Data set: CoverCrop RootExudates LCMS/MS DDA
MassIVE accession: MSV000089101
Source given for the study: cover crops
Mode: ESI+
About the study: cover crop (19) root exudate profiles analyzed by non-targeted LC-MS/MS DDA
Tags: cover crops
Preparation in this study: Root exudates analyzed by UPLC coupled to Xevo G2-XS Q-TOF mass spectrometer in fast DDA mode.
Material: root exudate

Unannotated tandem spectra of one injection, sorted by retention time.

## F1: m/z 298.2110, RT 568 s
[113.026 / 100, 113.019 / 27, 219.118 / 9, 226.162 / 7, 269.126 / 6, 214.083 / 6, 266.106 / 5, 212.151 / 5, 223.058 / 5, 114.018 / 5, 147.086 / 5, 243.086 / 5, 199.140 / 4]

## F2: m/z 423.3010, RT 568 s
[89.060 / 100, 394.214 / 93, 133.084 / 72, 133.092 / 29, 395.217 / 23, 189.166 / 21, 177.120 / 12, 395.196 / 10, 341.182 / 10, 85.104 / 9, 357.151 / 9, 216.109 / 9, 185.133 / 8, 71.086 / 8]

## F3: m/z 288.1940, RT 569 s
[173.144 / 100, 83.088 / 92, 165.165 / 79, 253.170 / 62, 176.147 / 54, 160.089 / 52, 187.148 / 52, 200.155 / 52, 235.020 / 51, 108.098 / 48, 201.138 / 43, 200.142 / 41, 219.072 / 40, 271.156 / 40]

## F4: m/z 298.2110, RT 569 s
[113.023 / 100, 113.030 / 30, 95.088 / 12, 85.026 / 11, 298.215 / 11, 281.130 / 9, 114.027 / 7, 201.137 / 7, 268.099 / 6, 171.118 / 6, 187.078 / 6, 217.042 / 6, 280.228 / 6, 130.159 / 6]

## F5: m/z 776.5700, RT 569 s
[117.093 / 100, 175.132 / 75, 233.175 / 41, 175.142 / 40, 291.223 / 28, 760.553 / 21, 173.120 / 19, 349.253 / 19, 407.321 / 15, 691.284 / 12, 657.477 / 11, 465.367 / 10, 650.465 / 10, 735.328 / 10]

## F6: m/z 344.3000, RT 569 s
[222.973 / 100, 193.112 / 42, 195.134 / 42, 93.071 / 37, 222.984 / 35, 121.028 / 32, 305.150 / 31, 125.105 / 30, 303.216 / 30, 344.305 / 29, 135.088 / 29, 326.262 / 28, 294.193 / 26, 147.078 / 25]

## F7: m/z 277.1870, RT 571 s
[93.071 / 100, 91.053 / 54, 107.087 / 50, 95.085 / 41, 105.069 / 39, 79.057 / 37, 201.057 / 36, 233.217 / 32, 91.060 / 29, 147.082 / 26, 201.039 / 26, 125.097 / 22, 93.078 / 21, 77.036 / 21]

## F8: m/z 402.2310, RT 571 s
[267.270 / 100, 136.115 / 29, 267.281 / 23, 361.233 / 19, 268.267 / 14, 317.216 / 14, 109.109 / 12, 81.070 / 10, 352.138 / 10, 136.109 / 10, 107.085 / 9, 196.118 / 9, 177.167 / 9, 297.034 / 9]

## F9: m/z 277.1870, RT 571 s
[93.070 / 100, 91.054 / 85, 221.121 / 68, 105.070 / 67, 79.052 / 50, 119.087 / 41, 201.055 / 40, 234.137 / 36, 106.073 / 34, 79.058 / 33, 116.033 / 32, 77.037 / 31, 201.046 / 30, 95.056 / 27]

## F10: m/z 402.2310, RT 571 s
[267.265 / 100, 362.244 / 48, 267.280 / 44, 361.234 / 40, 353.701 / 37, 268.277 / 34, 361.177 / 24, 81.070 / 21, 320.093 / 17, 313.254 / 15, 123.113 / 14, 157.071 / 12, 384.265 / 12, 95.085 / 11]

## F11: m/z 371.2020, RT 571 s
[311.294 / 100, 88.078 / 26, 247.174 / 23, 191.178 / 22, 251.142 / 19, 159.047 / 15, 269.163 / 14, 219.137 / 13, 219.172 / 13, 201.160 / 13, 229.163 / 13, 105.034 / 13, 89.064 / 13, 247.182 / 11]

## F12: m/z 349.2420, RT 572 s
[291.230 / 100, 292.232 / 10, 291.251 / 7, 267.138 / 7, 308.201 / 4, 308.242 / 4, 339.098 / 4, 275.125 / 4]

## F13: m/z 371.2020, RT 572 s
[311.295 / 100, 89.063 / 75, 105.034 / 51, 219.177 / 44, 135.117 / 44, 247.165 / 36, 269.155 / 36, 159.043 / 33, 159.050 / 32, 251.208 / 29, 188.156 / 27, 311.310 / 25, 279.199 / 25, 330.218 / 23]

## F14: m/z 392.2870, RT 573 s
[264.200 / 100, 250.180 / 83, 269.242 / 60, 280.101 / 53, 166.065 / 51, 119.084 / 46, 384.829 / 41, 321.105 / 37, 352.217 / 33, 69.069 / 32, 207.147 / 32, 349.150 / 29, 273.139 / 28, 111.058 / 26]

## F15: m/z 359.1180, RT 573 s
[319.152 / 100, 91.056 / 99, 119.084 / 96, 171.883 / 81, 319.210 / 68, 149.026 / 57, 240.276 / 40, 79.059 / 39, 303.090 / 39, 319.169 / 36, 149.035 / 35, 277.220 / 33, 261.198 / 31, 318.156 / 31]

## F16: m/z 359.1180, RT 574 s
[119.087 / 100, 319.153 / 72, 319.233 / 56, 303.080 / 53, 263.092 / 51, 319.216 / 47, 149.029 / 41, 91.057 / 35, 224.242 / 33, 91.051 / 31, 155.030 / 29, 318.207 / 26, 319.176 / 25, 155.039 / 23]

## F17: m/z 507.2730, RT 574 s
[175.139 / 100, 467.052 / 76, 468.163 / 74, 241.979 / 62, 467.217 / 56, 430.216 / 56, 461.301 / 53, 283.714 / 51, 349.204 / 50, 447.361 / 50, 461.280 / 50, 401.987 / 49, 326.056 / 46, 475.065 / 46]

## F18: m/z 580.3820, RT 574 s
[373.306 / 100, 103.080 / 54, 371.031 / 53, 461.192 / 39, 347.100 / 36, 545.359 / 36, 520.301 / 35, 498.976 / 33, 535.306 / 33, 267.121 / 32, 80.061 / 31, 269.101 / 31, 446.801 / 31, 463.226 / 31]

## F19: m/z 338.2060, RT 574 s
[298.213 / 100, 171.002 / 46, 231.225 / 42, 145.101 / 37, 207.168 / 31, 95.088 / 29, 156.976 / 27, 233.152 / 26, 125.023 / 23, 123.125 / 23, 128.060 / 23, 235.174 / 21, 159.088 / 20, 101.118 / 18]

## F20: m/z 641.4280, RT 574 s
[101.058 / 100, 101.065 / 81, 89.061 / 36, 333.125 / 22, 457.245 / 20, 543.318 / 19, 625.452 / 18, 276.201 / 17, 322.079 / 16, 386.188 / 13, 386.230 / 13, 133.085 / 12, 102.064 / 12, 618.842 / 12]

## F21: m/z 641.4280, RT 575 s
[101.062 / 100, 159.108 / 20, 641.421 / 15, 233.187 / 10, 117.083 / 8, 414.186 / 6, 296.114 / 6, 357.143 / 5, 420.983 / 5, 459.285 / 5, 583.174 / 5, 605.262 / 5, 321.125 / 4, 358.218 / 4]

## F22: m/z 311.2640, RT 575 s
[95.084 / 100, 109.102 / 70, 311.262 / 60, 71.084 / 42, 95.091 / 41, 81.073 / 39, 69.070 / 37, 73.031 / 30, 85.020 / 30, 87.043 / 23, 188.917 / 23, 111.085 / 20, 73.035 / 20, 162.092 / 20]

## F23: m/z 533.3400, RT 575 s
[393.231 / 100, 319.196 / 50, 365.232 / 40, 379.211 / 39, 487.210 / 33, 511.256 / 32, 133.081 / 32, 411.236 / 31, 319.184 / 31, 133.088 / 29, 375.207 / 28, 413.213 / 28, 493.230 / 27, 333.227 / 26]

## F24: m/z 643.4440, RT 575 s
[133.091 / 100, 89.061 / 93, 133.083 / 72, 221.146 / 26, 177.110 / 19, 177.119 / 16, 141.167 / 16, 134.088 / 13, 273.248 / 11, 131.070 / 11, 101.064 / 9, 71.089 / 6, 85.100 / 6, 90.064 / 6]

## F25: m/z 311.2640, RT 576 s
[95.085 / 100, 175.116 / 51, 85.099 / 46, 220.007 / 42, 280.127 / 41, 93.073 / 38, 69.070 / 38, 109.107 / 36, 279.123 / 35, 294.160 / 34, 101.027 / 32, 81.069 / 31, 97.104 / 30, 132.046 / 28]

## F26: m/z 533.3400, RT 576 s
[533.333 / 100, 393.233 / 98, 287.160 / 38, 459.288 / 38, 320.122 / 37, 361.213 / 37, 393.215 / 35, 279.242 / 34, 398.404 / 34, 493.254 / 33, 347.190 / 32, 402.806 / 26, 493.324 / 26, 319.186 / 25]

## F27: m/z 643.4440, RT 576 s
[133.087 / 100, 89.060 / 33, 177.115 / 18, 131.071 / 7, 508.785 / 7, 89.067 / 7, 87.046 / 7, 117.092 / 5]

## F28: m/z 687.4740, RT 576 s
[133.087 / 100, 89.060 / 44, 177.118 / 32, 131.072 / 22, 89.065 / 19, 141.162 / 19, 87.048 / 16, 392.120 / 6, 476.805 / 5, 57.071 / 4, 134.083 / 4, 403.320 / 4, 531.258 / 4]

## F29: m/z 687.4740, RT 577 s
[133.086 / 100, 89.060 / 49, 177.115 / 23, 404.985 / 10, 141.162 / 9, 131.070 / 9, 90.070 / 5, 90.063 / 5, 141.171 / 5, 134.093 / 4, 221.140 / 4, 421.251 / 4, 117.099 / 4, 673.701 / 4]

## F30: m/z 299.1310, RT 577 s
[254.113 / 100, 176.150 / 53, 264.170 / 53, 185.144 / 50, 169.100 / 47, 173.139 / 42, 257.156 / 42, 99.043 / 38, 85.066 / 37, 253.095 / 34, 185.128 / 31, 96.021 / 30, 123.085 / 30, 212.160 / 30]

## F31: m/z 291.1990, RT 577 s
[161.044 / 100, 208.173 / 79, 183.089 / 70, 135.115 / 55, 77.039 / 53, 149.092 / 53, 235.120 / 50, 95.081 / 45, 203.109 / 45, 209.094 / 45, 207.081 / 44, 162.138 / 41, 166.080 / 41, 195.116 / 39]

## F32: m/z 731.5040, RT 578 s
[133.087 / 100, 89.057 / 39, 89.063 / 30, 117.090 / 29, 185.200 / 20, 131.069 / 13, 177.115 / 13, 141.162 / 11, 177.108 / 11, 591.393 / 11, 591.355 / 10, 177.123 / 9, 221.138 / 8, 85.103 / 8]

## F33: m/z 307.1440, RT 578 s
[159.099 / 100, 147.121 / 55, 236.145 / 52, 218.118 / 50, 205.106 / 48, 125.045 / 45, 221.089 / 44, 261.081 / 42, 278.193 / 41, 177.154 / 38, 187.159 / 32, 233.128 / 32, 113.097 / 30, 135.119 / 29]

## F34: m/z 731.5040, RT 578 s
[133.085 / 100, 89.063 / 39, 141.162 / 36, 89.056 / 31, 273.245 / 23, 117.088 / 19, 177.116 / 19, 89.069 / 19, 185.196 / 15, 161.116 / 13, 221.141 / 11, 91.075 / 11, 185.186 / 10, 175.144 / 10]

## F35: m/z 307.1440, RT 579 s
[98.992 / 100, 290.110 / 60, 122.112 / 58, 292.096 / 40, 163.151 / 36, 105.068 / 36, 237.148 / 36, 180.182 / 34, 206.112 / 34, 257.230 / 34, 273.135 / 34, 290.197 / 34, 166.126 / 31, 209.027 / 31]

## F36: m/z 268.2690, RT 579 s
[228.232 / 100, 228.243 / 40, 58.066 / 39, 60.046 / 9, 136.072 / 8, 166.078 / 7, 72.082 / 6, 98.985 / 5, 253.111 / 5, 55.053 / 5, 182.102 / 5, 91.055 / 4, 193.094 / 4, 57.069 / 4]

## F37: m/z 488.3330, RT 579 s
[165.092 / 100, 121.064 / 61, 277.216 / 56, 133.086 / 53, 359.205 / 40, 365.146 / 39, 89.061 / 34, 233.194 / 26, 177.114 / 22, 233.183 / 19, 210.122 / 18, 359.221 / 15, 133.094 / 15, 209.114 / 15]

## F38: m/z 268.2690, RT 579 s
[228.235 / 100, 58.065 / 16, 72.083 / 10, 145.015 / 7, 180.139 / 7, 223.148 / 5, 121.106 / 5, 98.988 / 4, 265.056 / 4]

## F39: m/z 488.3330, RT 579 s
[133.089 / 100, 165.092 / 81, 277.216 / 75, 121.065 / 74, 365.148 / 64, 89.059 / 36, 359.211 / 24, 209.115 / 24, 360.212 / 22, 177.119 / 22, 233.201 / 22, 278.230 / 20, 271.152 / 19, 147.080 / 15]

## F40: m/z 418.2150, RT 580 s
[89.058 / 100, 89.067 / 87, 216.085 / 56, 240.110 / 52, 342.210 / 48, 133.090 / 43, 323.249 / 43, 418.219 / 43, 102.070 / 41, 277.119 / 41, 133.083 / 41, 233.136 / 40, 360.270 / 39, 317.175 / 37]

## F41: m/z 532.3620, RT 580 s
[133.087 / 100, 277.217 / 69, 233.192 / 33, 89.063 / 31, 165.089 / 26, 121.065 / 24, 177.113 / 23, 209.117 / 19, 403.226 / 19, 515.365 / 16, 403.243 / 15, 89.057 / 14, 165.098 / 13, 147.082 / 10]

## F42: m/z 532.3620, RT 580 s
[133.085 / 100, 277.217 / 91, 89.061 / 48, 403.229 / 32, 233.188 / 29, 165.094 / 27, 177.112 / 24, 209.116 / 22, 515.359 / 22, 278.222 / 18, 165.086 / 17, 121.068 / 17, 121.061 / 14, 321.242 / 13]

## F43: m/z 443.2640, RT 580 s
[89.060 / 100, 133.088 / 98, 347.181 / 89, 299.247 / 68, 318.157 / 62, 133.103 / 53, 134.087 / 52, 177.120 / 51, 259.167 / 49, 177.111 / 49, 178.114 / 47, 375.215 / 47, 328.224 / 44, 315.989 / 42]

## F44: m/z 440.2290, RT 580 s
[133.089 / 100, 133.081 / 75, 89.058 / 68, 146.104 / 64, 102.063 / 51, 187.150 / 48, 358.173 / 45, 245.195 / 44, 213.175 / 42, 295.125 / 42, 297.163 / 41, 341.172 / 41, 352.283 / 41, 422.352 / 39]

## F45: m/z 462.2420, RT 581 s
[133.088 / 100, 320.174 / 34, 111.080 / 29, 89.058 / 24, 177.116 / 23, 233.074 / 22, 124.076 / 21, 89.064 / 19, 348.164 / 18, 421.245 / 18, 131.075 / 17, 102.066 / 17, 107.090 / 17, 146.097 / 16]

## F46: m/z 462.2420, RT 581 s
[89.059 / 100, 291.202 / 29, 133.090 / 24, 152.047 / 21, 264.142 / 20, 131.075 / 20, 261.044 / 16, 381.247 / 14, 177.001 / 14, 374.719 / 14, 83.085 / 13, 124.088 / 11, 175.101 / 11, 102.066 / 10]

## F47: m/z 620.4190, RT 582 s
[133.086 / 100, 277.215 / 61, 603.414 / 61, 177.114 / 36, 89.059 / 33, 165.094 / 24, 233.189 / 23, 209.118 / 18, 604.411 / 18, 321.248 / 17, 277.228 / 17, 133.096 / 16, 278.220 / 13, 175.098 / 12]

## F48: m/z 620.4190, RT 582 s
[133.086 / 100, 277.217 / 93, 603.408 / 64, 177.113 / 43, 89.059 / 33, 491.288 / 32, 604.412 / 24, 321.241 / 23, 233.191 / 22, 209.118 / 21, 165.091 / 14, 278.219 / 13, 131.072 / 11, 620.425 / 11]

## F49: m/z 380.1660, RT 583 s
[180.001 / 100, 283.083 / 44, 223.029 / 33, 208.032 / 29, 167.010 / 28, 297.112 / 28, 189.006 / 27, 212.010 / 24, 225.048 / 19, 230.980 / 18, 210.028 / 17, 156.997 / 17, 182.010 / 16, 186.994 / 16]

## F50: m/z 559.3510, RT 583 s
[324.133 / 100, 352.162 / 92, 296.100 / 75, 268.069 / 54, 380.197 / 50, 352.668 / 37, 240.039 / 23, 380.697 / 18, 264.092 / 15, 292.128 / 14, 133.087 / 12, 273.097 / 11, 301.131 / 10, 277.223 / 9]

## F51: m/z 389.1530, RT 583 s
[188.985 / 100, 220.996 / 51, 361.082 / 40, 189.990 / 35, 189.980 / 32, 156.981 / 28, 217.020 / 26, 317.083 / 20, 222.007 / 19, 190.983 / 19, 319.073 / 17, 179.981 / 16, 261.031 / 16, 247.038 / 15]

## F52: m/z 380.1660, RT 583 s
[179.999 / 100, 283.087 / 79, 212.006 / 74, 208.030 / 52, 223.029 / 46, 357.159 / 34, 167.010 / 33, 181.993 / 30, 243.053 / 30, 225.047 / 25, 189.005 / 25, 343.105 / 25, 197.051 / 22, 297.099 / 21]

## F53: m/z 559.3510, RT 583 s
[324.133 / 100, 352.164 / 90, 296.100 / 79, 380.195 / 51, 268.070 / 46, 352.666 / 19, 240.036 / 17, 264.094 / 15, 273.100 / 12, 245.069 / 12, 380.693 / 11, 292.127 / 9, 236.062 / 9, 133.085 / 6]

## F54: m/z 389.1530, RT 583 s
[188.986 / 100, 220.991 / 34, 189.983 / 19, 261.030 / 18, 188.998 / 15, 217.042 / 14, 186.952 / 11, 305.014 / 11, 221.003 / 10, 179.984 / 10, 201.005 / 10, 305.072 / 10, 217.028 / 9, 303.076 / 9]

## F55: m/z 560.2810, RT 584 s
[324.132 / 100, 296.102 / 85, 352.164 / 84, 268.070 / 46, 380.194 / 43, 352.664 / 35, 240.038 / 23, 380.701 / 21, 264.093 / 14, 292.123 / 12, 352.679 / 9, 301.127 / 8, 212.004 / 8, 273.094 / 8]

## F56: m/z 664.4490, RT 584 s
[133.087 / 100, 647.437 / 83, 277.217 / 73, 89.061 / 34, 177.113 / 31, 233.189 / 23, 648.441 / 22, 321.244 / 20, 165.092 / 16, 131.070 / 13, 259.206 / 12, 265.164 / 10, 175.094 / 10, 134.092 / 9]

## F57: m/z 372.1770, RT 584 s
[172.011 / 100, 204.022 / 32, 173.008 / 24, 200.043 / 20, 140.006 / 15, 221.029 / 12, 163.004 / 11, 108.008 / 10, 355.085 / 9, 205.021 / 9, 204.011 / 8, 332.221 / 8, 196.992 / 8, 201.042 / 7]

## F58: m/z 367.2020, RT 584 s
[191.090 / 100, 311.170 / 54, 255.112 / 41, 255.101 / 36, 135.028 / 28, 209.107 / 12, 327.136 / 12, 312.170 / 11, 199.045 / 8, 195.080 / 7, 181.042 / 6, 165.108 / 6, 181.027 / 5, 192.092 / 5]

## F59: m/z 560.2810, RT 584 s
[352.163 / 100, 324.131 / 97, 296.101 / 92, 380.194 / 59, 268.070 / 50, 352.664 / 34, 380.697 / 22, 240.040 / 17, 212.010 / 17, 264.090 / 15, 292.125 / 9, 266.093 / 9, 301.130 / 9, 273.095 / 8]

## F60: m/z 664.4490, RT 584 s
[277.218 / 100, 133.085 / 95, 647.435 / 77, 89.060 / 36, 648.447 / 32, 177.116 / 31, 535.310 / 24, 278.221 / 19, 133.095 / 19, 165.093 / 19, 221.138 / 17, 177.106 / 15, 321.241 / 15, 131.072 / 15]

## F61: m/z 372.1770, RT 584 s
[172.010 / 100, 204.019 / 54, 140.004 / 21, 173.006 / 21, 281.126 / 11, 282.127 / 9, 173.013 / 9, 271.061 / 9, 200.042 / 8, 129.014 / 8, 205.020 / 8, 265.032 / 6, 248.986 / 6, 290.290 / 6]

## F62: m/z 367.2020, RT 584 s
[191.092 / 100, 311.171 / 50, 327.145 / 24, 195.088 / 20, 135.025 / 17, 255.106 / 13, 311.156 / 10, 311.188 / 9, 165.110 / 8, 250.104 / 7, 281.137 / 6, 312.174 / 6, 199.045 / 6, 153.038 / 5]

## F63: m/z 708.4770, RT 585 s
[708.487 / 100, 691.461 / 50, 133.086 / 49, 277.215 / 28, 177.111 / 25, 692.470 / 23, 89.060 / 16, 233.192 / 12, 579.339 / 12, 277.225 / 12, 321.242 / 10, 265.165 / 9, 221.139 / 8, 131.069 / 6]

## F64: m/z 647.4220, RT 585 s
[133.087 / 100, 89.061 / 73, 277.220 / 64, 177.112 / 40, 165.096 / 27, 278.226 / 27, 383.203 / 25, 277.235 / 21, 221.136 / 16, 89.054 / 15, 159.115 / 14, 539.248 / 14, 163.108 / 14, 384.212 / 13]

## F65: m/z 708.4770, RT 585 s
[691.465 / 100, 133.086 / 86, 277.218 / 60, 692.464 / 45, 177.114 / 43, 89.060 / 26, 321.243 / 23, 233.191 / 16, 175.096 / 15, 579.332 / 13, 131.070 / 12, 278.220 / 12, 165.093 / 11, 235.137 / 11]

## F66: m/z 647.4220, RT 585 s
[177.112 / 100, 133.088 / 86, 89.064 / 77, 647.417 / 72, 133.082 / 47, 155.098 / 35, 405.247 / 31, 616.357 / 26, 141.163 / 26, 291.219 / 26, 305.169 / 22, 625.336 / 22, 616.847 / 20, 131.076 / 19]

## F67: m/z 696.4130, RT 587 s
[379.716 / 100, 435.217 / 94, 133.087 / 84, 462.923 / 61, 492.284 / 56]

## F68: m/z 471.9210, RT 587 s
[349.169 / 100, 390.199 / 70, 390.211 / 56, 89.064 / 55, 390.343 / 50, 391.213 / 49, 403.022 / 33, 395.139 / 32, 431.237 / 32, 393.137 / 29, 455.305 / 28, 189.131 / 25, 388.297 / 25, 137.136 / 24]

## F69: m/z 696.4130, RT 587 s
[645.490 / 100, 561.055 / 86, 641.365 / 59, 544.884 / 49, 440.904 / 48, 177.117 / 42, 679.392 / 40, 155.095 / 38, 683.839 / 35, 433.250 / 34, 434.245 / 34, 571.895 / 34, 679.335 / 34, 526.908 / 33]

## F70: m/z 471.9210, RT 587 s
[349.166 / 100, 390.197 / 82, 391.199 / 46, 399.201 / 35, 455.281 / 34, 149.025 / 30, 376.355 / 29, 163.105 / 25, 207.103 / 25, 254.998 / 25, 389.858 / 25, 236.042 / 22, 436.204 / 22, 159.146 / 21]

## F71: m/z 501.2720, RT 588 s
[419.189 / 100, 134.020 / 87, 320.279 / 81, 248.088 / 70, 289.152 / 61, 442.334 / 57, 210.096 / 56, 110.032 / 53, 397.248 / 53, 89.064 / 49, 361.210 / 47, 184.078 / 43, 214.099 / 43, 417.146 / 43]

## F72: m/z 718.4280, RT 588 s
[718.436 / 100, 516.651 / 4, 505.857 / 2, 576.918 / 2, 439.216 / 2, 691.917 / 2, 389.893 / 2, 193.053 / 2, 389.204 / 2, 491.140 / 1, 669.428 / 1, 486.804 / 1, 221.142 / 1, 309.153 / 1]

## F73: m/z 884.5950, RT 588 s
[884.595 / 100, 867.566 / 20, 133.085 / 12, 221.143 / 3, 177.116 / 3, 277.224 / 3, 868.578 / 3, 299.188 / 2, 819.660 / 2, 139.082 / 2, 862.108 / 2, 760.332 / 2, 259.212 / 2, 211.131 / 2]

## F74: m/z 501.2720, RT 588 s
[210.084 / 100, 456.272 / 65, 420.229 / 51, 134.014 / 40, 397.721 / 35, 416.279 / 35, 484.352 / 35, 460.291 / 34, 421.018 / 33, 441.200 / 29, 461.763 / 29, 167.055 / 27, 311.147 / 27, 320.105 / 26]

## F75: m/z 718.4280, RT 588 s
[718.432 / 100, 501.302 / 6, 560.023 / 6, 183.048 / 5, 265.165 / 5, 661.865 / 5, 99.112 / 5, 530.644 / 4, 415.168 / 4, 548.812 / 4, 687.083 / 4, 508.259 / 4, 371.168 / 4, 207.109 / 3]

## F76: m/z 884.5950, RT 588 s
[884.598 / 100, 867.571 / 18, 868.581 / 15, 133.087 / 8, 277.215 / 4, 867.612 / 3, 740.564 / 2, 877.312 / 2, 868.544 / 2, 673.454 / 2, 175.099 / 2, 703.462 / 2, 869.584 / 2, 265.162 / 2]

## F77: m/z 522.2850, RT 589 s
[522.307 / 100, 522.230 / 1, 522.209 / 1]

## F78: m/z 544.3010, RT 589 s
[224.850 / 100, 446.299 / 39, 430.863 / 38, 464.655 / 33, 248.202 / 31, 426.269 / 26, 212.915 / 25, 403.328 / 24, 291.111 / 23, 485.871 / 22, 486.306 / 21, 178.112 / 20, 474.227 / 20, 408.173 / 20]

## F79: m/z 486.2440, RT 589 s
[314.223 / 100, 341.992 / 94, 365.143 / 72, 89.056 / 69, 345.187 / 69, 318.284 / 52, 456.271 / 48, 106.074 / 44, 443.280 / 44, 456.827 / 42, 363.190 / 39, 382.232 / 39, 428.180 / 39, 229.116 / 38]

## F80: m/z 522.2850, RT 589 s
[522.307 / 100, 522.231 / 1]

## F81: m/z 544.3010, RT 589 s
[157.090 / 100, 478.278 / 95, 124.086 / 83, 470.902 / 76]

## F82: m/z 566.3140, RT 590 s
[318.198 / 100, 452.354 / 98, 211.158 / 91, 215.189 / 91, 259.116 / 77, 363.060 / 74, 419.217 / 74, 445.202 / 68, 368.796 / 54, 411.691 / 54, 332.070 / 51, 429.182 / 49, 435.810 / 49, 525.333 / 47]

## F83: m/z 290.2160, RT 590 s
[149.139 / 100, 105.034 / 84, 175.147 / 77, 109.104 / 61, 190.088 / 50, 178.127 / 49, 149.084 / 45, 137.014 / 42, 260.145 / 42, 261.137 / 42, 246.230 / 38, 250.133 / 38, 150.125 / 36, 220.927 / 34]

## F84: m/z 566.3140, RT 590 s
[356.772 / 100, 484.300 / 85, 174.020 / 75, 318.038 / 75, 509.793 / 75, 315.660 / 70]

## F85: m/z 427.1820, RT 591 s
[210.102 / 100, 142.128 / 88, 184.082 / 87, 345.170 / 85, 410.269 / 73, 321.143 / 71, 184.074 / 61, 311.293 / 59, 281.698 / 56, 340.173 / 53, 345.294 / 53, 210.085 / 47, 242.080 / 45, 148.012 / 44]

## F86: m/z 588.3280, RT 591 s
[258.209 / 100, 486.229 / 100, 102.072 / 96, 491.709 / 85, 117.091 / 80, 133.086 / 80, 244.135 / 75, 315.198 / 73, 256.217 / 69, 161.137 / 65, 399.295 / 62, 552.383 / 60, 376.207 / 56, 161.121 / 55]

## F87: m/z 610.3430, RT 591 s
[469.358 / 100, 407.326 / 31, 304.156 / 29, 600.344 / 23, 354.139 / 23, 565.969 / 20, 470.362 / 20, 213.112 / 19, 139.079 / 18, 177.119 / 18, 59.052 / 17, 523.989 / 17, 295.090 / 16, 543.285 / 16]

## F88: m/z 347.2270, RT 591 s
[251.110 / 100, 307.205 / 16, 252.117 / 15, 347.224 / 15, 191.059 / 9, 236.222 / 6, 241.117 / 6, 265.239 / 6, 225.153 / 5, 233.171 / 5, 330.162 / 5, 210.156 / 4, 269.120 / 4, 130.049 / 4]

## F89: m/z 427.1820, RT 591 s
[184.075 / 100, 387.208 / 78, 280.172 / 69, 345.334 / 57, 197.132 / 52, 387.193 / 47, 387.226 / 41, 262.121 / 41, 296.260 / 41, 199.150 / 36, 304.828 / 36, 145.028 / 33, 386.177 / 32, 110.038 / 31]

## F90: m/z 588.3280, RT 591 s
[417.295 / 100, 229.212 / 85, 211.109 / 83, 573.619 / 75, 117.090 / 73, 297.213 / 68, 387.144 / 66, 313.300 / 58, 484.170 / 56, 302.079 / 51, 371.183 / 46, 359.087 / 44, 514.209 / 44, 535.839 / 44]

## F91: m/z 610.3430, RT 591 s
[469.351 / 100, 470.358 / 23, 443.051 / 20, 390.334 / 20, 303.146 / 19, 283.226 / 17, 105.072 / 16, 239.229 / 16, 379.291 / 16, 490.227 / 16, 481.346 / 15, 569.298 / 15, 493.300 / 15, 351.157 / 12]
